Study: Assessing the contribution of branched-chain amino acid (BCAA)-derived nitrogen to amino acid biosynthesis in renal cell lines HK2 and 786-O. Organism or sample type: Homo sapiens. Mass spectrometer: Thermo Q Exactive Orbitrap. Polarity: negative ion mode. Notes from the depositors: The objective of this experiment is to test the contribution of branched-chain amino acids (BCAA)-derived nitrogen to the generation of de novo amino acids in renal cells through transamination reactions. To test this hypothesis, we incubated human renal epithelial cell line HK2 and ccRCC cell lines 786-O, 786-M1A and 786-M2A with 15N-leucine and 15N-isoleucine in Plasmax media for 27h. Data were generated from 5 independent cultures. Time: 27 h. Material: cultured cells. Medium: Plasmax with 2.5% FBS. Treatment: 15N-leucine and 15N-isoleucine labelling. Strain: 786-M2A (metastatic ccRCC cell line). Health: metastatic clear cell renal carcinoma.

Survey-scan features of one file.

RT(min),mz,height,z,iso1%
8.38,330.861,6.7e4,-,-
8.38,192.911,5.9e4,-,-
8.38,377.982,5.4e4,-,-
8.40,275.053,1.3e5,-,-
8.42,273.882,6.6e4,-,-
8.42,191.019,5.6e4,-,-
8.42,272.921,5.4e4,-,-
8.44,132.867,6.3e5,-,-
8.44,89.024,4.9e5,-,-
8.44,176.817,1.6e5,-,-
8.44,142.917,9.9e4,-,-
8.44,219.185,9.3e4,-,-
8.44,239.076,6.2e4,-,-
8.46,122.967,1.4e5,-,-
8.46,206.046,7.3e4,-,-
8.46,131.046,5.4e4,-,-
8.48,76.970,2.6e5,-,-
8.48,216.830,1.9e5,-,-
8.48,78.919,1.4e5,-,-
8.48,302.072,8.5e4,-,-
8.48,262.907,5.6e4,-,-
8.51,101.024,2.7e5,-,-
8.53,105.936,2.1e5,-,-
8.53,80.917,1.9e5,-,-
8.53,118.051,1.0e5,-,-
8.53,155.946,8.0e4,-,-
8.55,132.867,5.8e5,-,-
8.55,178.815,2.4e5,-,-
8.55,85.029,2.3e5,-,-
8.55,94.993,9.0e4,-,-
8.55,328.878,5.1e4,-,-
8.57,129.092,4.6e5,-,-
8.57,349.161,5.2e4,-,-
8.59,90.971,4.0e5,-,-
8.61,113.024,3.5e5,1,7
8.61,127.040,5.6e4,-,-
8.64,89.024,5.6e5,-,-
8.64,211.001,8.7e4,-,-
8.64,94.977,6.3e4,-,-
8.64,114.901,6.0e4,-,-
8.66,258.981,5.3e5,-,-
8.66,101.024,3.2e5,-,-
8.68,116.928,6.9e5,-,-
8.68,218.032,6.1e4,-,-
8.70,124.007,5.4e5,-,-
8.70,219.186,9.2e4,-,-
8.70,180.059,5.8e4,-,-
8.70,94.983,5.6e4,-,-
8.72,351.961,7.7e4,-,-
8.72,202.033,7.7e4,-,-
8.74,85.029,1.9e5,-,-
8.74,285.989,9.2e4,-,-
8.74,117.928,9.1e4,-,-
8.74,118.045,7.4e4,-,-
8.76,259.090,8.1e5,1,7
8.76,203.028,2.9e5,-,-
8.76,158.043,1.7e5,-,-
8.76,245.996,1.2e5,-,-
8.79,260.979,5.4e5,-,-
8.79,293.015,1.3e5,1,28
8.79,333.049,1.2e5,-,-
8.79,180.025,6.7e4,-,-
8.79,358.135,6.4e4,-,-
8.79,118.037,6.4e4,-,-
8.79,351.982,5.9e4,-,-
8.79,94.983,5.2e4,-,-
8.81,369.992,2.4e5,1,18
8.81,294.012,9.0e4,-,-
8.81,119.048,7.7e4,-,-
8.81,392.993,6.2e4,-,-
8.83,265.047,6.7e5,-,-
8.83,300.129,1.1e5,-,-
8.83,327.021,6.6e4,-,-
8.83,383.113,6.2e4,-,-
8.83,335.935,6.1e4,-,-
8.83,95.014,5.4e4,-,-
8.83,328.124,5.2e4,-,-
8.85,290.087,1.5e5,-,-
8.87,208.984,5.8e5,-,-
8.87,126.011,3.8e5,-,-
8.87,244.170,7.1e4,-,-
8.87,306.085,6.0e4,-,-
8.87,434.024,6.0e4,-,-
8.87,299.043,5.4e4,-,-
8.89,308.098,6.4e5,1,15
8.89,124.121,1.5e5,-,-
8.89,364.091,1.5e5,-,-
8.89,116.079,1.4e5,-,-
8.91,149.097,1.2e5,-,-
8.91,361.006,8.3e4,-,-
8.94,212.834,4.3e5,-,-
8.94,690.010,1.3e5,-,-
8.94,433.112,9.0e4,-,-
8.94,415.101,7.0e4,-,-
8.94,435.915,6.0e4,-,-
8.96,306.065,2.3e5,-,-
8.96,79.956,1.7e5,-,-
8.96,334.080,1.1e5,-,-
8.96,94.993,9.7e4,-,-
8.96,121.991,6.9e4,-,-
